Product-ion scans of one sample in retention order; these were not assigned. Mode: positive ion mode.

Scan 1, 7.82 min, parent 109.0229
67.055 100
68.925 35
94.015 23
99.124 23

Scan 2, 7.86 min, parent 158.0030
125.003 100
97.008 68
106.992 41
148.019 17
78.998 14
130.008 14
120.024 11
141.018 6
55.935 4
58.066 3
158.003 3
69.070 3
95.086 3
57.071 3
102.013 2
112.113 2

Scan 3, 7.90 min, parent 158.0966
158.097 100
125.003 64
97.008 47
106.992 32
148.019 10
78.998 9
130.008 8
141.018 8
120.024 5
55.935 3
112.113 2
95.086 2
72.045 2
57.071 2
70.066 2
102.092 1
59.018 1

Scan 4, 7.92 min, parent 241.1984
93.037 100
75.027 45
116.053 19
241.198 19
200.200 6
216.862 5
232.943 5
81.070 5
72.082 4

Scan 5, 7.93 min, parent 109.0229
67.055 100
72.938 55
87.005 49
81.071 47
99.891 44
106.907 40
71.953 39

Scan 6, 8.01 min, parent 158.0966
158.097 100
125.003 65
97.008 44
106.992 27
148.019 9
78.998 8
130.008 8
141.018 8
120.024 5
55.935 2
113.023 2
58.066 2
72.045 2
53.039 1
95.049 1
102.014 1
100.882 1
117.960 1

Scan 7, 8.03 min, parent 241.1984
93.037 100
75.027 37
241.198 26
116.053 17
200.201 6
81.071 6
223.126 5
95.086 4
98.118 4
55.055 4
107.087 4

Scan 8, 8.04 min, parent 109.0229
67.055 100
72.938 40
87.004 37

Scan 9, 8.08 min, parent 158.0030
125.003 100
97.008 76
106.992 45
148.019 18
130.008 14
78.998 13
120.024 7
141.019 6
158.003 5
55.935 5
69.059 2
102.092 2
130.066 2
127.007 2
60.987 2
53.049 2
112.076 2
143.036 2
94.947 2

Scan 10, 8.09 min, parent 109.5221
72.938 100
87.005 79
90.948 54
68.050 51
79.055 39

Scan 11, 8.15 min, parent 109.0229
67.055 100
68.050 70
68.927 53
90.949 53
74.989 48
72.938 47

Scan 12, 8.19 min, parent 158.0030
125.003 100
97.008 69
106.992 43
148.019 17
130.008 14
78.998 12
120.024 10
141.018 7
158.003 4
58.066 3
112.112 3
95.086 2
112.076 2
99.014 2
53.039 2
68.885 2
143.073 2
134.155 2
50.989 2

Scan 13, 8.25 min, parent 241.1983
93.037 100
75.027 40
241.197 25
116.053 22
200.201 10
57.071 6
67.055 4
95.097 3

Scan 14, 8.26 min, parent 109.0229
67.895 100
81.070 99
67.892 92
67.055 86
72.938 48

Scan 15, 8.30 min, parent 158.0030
125.003 100
97.008 65
106.992 48
130.008 16
78.998 15
148.018 13
120.024 8
55.935 5
158.003 3
141.018 3
58.066 2
95.086 2
112.076 2
95.050 2
112.113 2

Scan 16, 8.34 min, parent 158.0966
158.097 100
125.003 67
97.008 48
106.992 32
148.019 13
78.998 13
130.008 9
141.018 8
120.024 7
55.935 4
112.076 2
72.045 2
95.086 2
57.071 2
60.987 2
102.013 2

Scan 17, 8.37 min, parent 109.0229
67.055 100
68.927 93
68.050 79
87.005 78

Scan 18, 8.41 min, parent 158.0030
125.003 100
97.008 76
106.992 51
148.018 17
78.998 17
130.008 14
120.024 12
141.018 5
158.003 5
55.935 4
112.112 3
95.086 3
69.059 3
112.076 3
57.071 3
56.050 2
58.066 2
130.066 2

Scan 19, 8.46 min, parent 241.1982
93.037 100
75.027 35
241.198 26
116.053 21
115.058 5
200.202 5
213.167 5
55.055 4
95.087 4
79.055 4
111.047 4
176.960 3

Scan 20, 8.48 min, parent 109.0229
68.051 100
67.055 79
81.070 59
87.004 38
70.943 28

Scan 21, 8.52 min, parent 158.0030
125.003 100
97.008 64
106.992 50
78.998 19
148.019 16
130.008 15
120.024 9
141.018 6
112.112 5
55.935 4
158.003 4
53.039 3
57.071 2
102.092 2

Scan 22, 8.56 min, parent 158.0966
158.097 100
125.003 62
97.008 37
106.992 28
78.998 11
148.019 9
141.018 9
130.008 8
120.024 6
55.935 3
67.889 3
95.086 3
113.024 2
67.886 2
131.082 1
56.050 1
120.934 1

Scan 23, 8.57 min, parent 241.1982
93.037 100
75.027 40
241.198 29
116.053 21
200.201 7
57.070 5
83.086 4
55.991 4
69.891 3

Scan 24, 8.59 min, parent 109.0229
68.050 100
67.055 93
87.005 58
71.941 51
57.089 50

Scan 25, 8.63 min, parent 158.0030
125.003 100
97.008 67
106.992 46
148.018 15
78.998 15
130.008 13
120.024 9
141.018 7
55.935 6
58.066 4
130.065 2
112.112 2
113.023 2
65.967 2
95.050 2
133.876 2

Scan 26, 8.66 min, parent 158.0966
158.097 100
125.003 58
97.008 41
106.992 26
148.018 10
78.998 10
130.008 8
141.018 6
120.024 6
55.935 3
112.113 2
113.023 2
58.066 2
131.051 1
72.045 1
130.066 1
62.967 1
73.062 1
141.001 1
115.999 1

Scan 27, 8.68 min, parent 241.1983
93.037 100
75.027 37
241.198 24
116.053 20
200.201 6
115.058 5
81.071 4
67.055 3
213.168 3
165.986 3
74.061 3
83.086 3

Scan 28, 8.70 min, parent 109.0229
68.050 100
67.055 77
72.938 70
90.948 60
81.071 51
51.921 37

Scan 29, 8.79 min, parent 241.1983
93.037 100
75.027 41
241.198 27
116.053 22
200.202 8
57.071 4
149.952 3
156.998 3
148.977 3
236.204 3

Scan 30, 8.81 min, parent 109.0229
67.055 100
68.050 59
68.979 57
75.033 42
51.034 33

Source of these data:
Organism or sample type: Mus musculus
Instrument: Q Exactive
Preparation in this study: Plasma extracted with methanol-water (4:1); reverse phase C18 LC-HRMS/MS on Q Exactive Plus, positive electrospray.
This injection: extract: methanol-water (4:1); material: blood plasma; health: healthy; treatment: antibiotics; strain: C57Bl/6j; method: C18 positive, Q Exactive Plus
Data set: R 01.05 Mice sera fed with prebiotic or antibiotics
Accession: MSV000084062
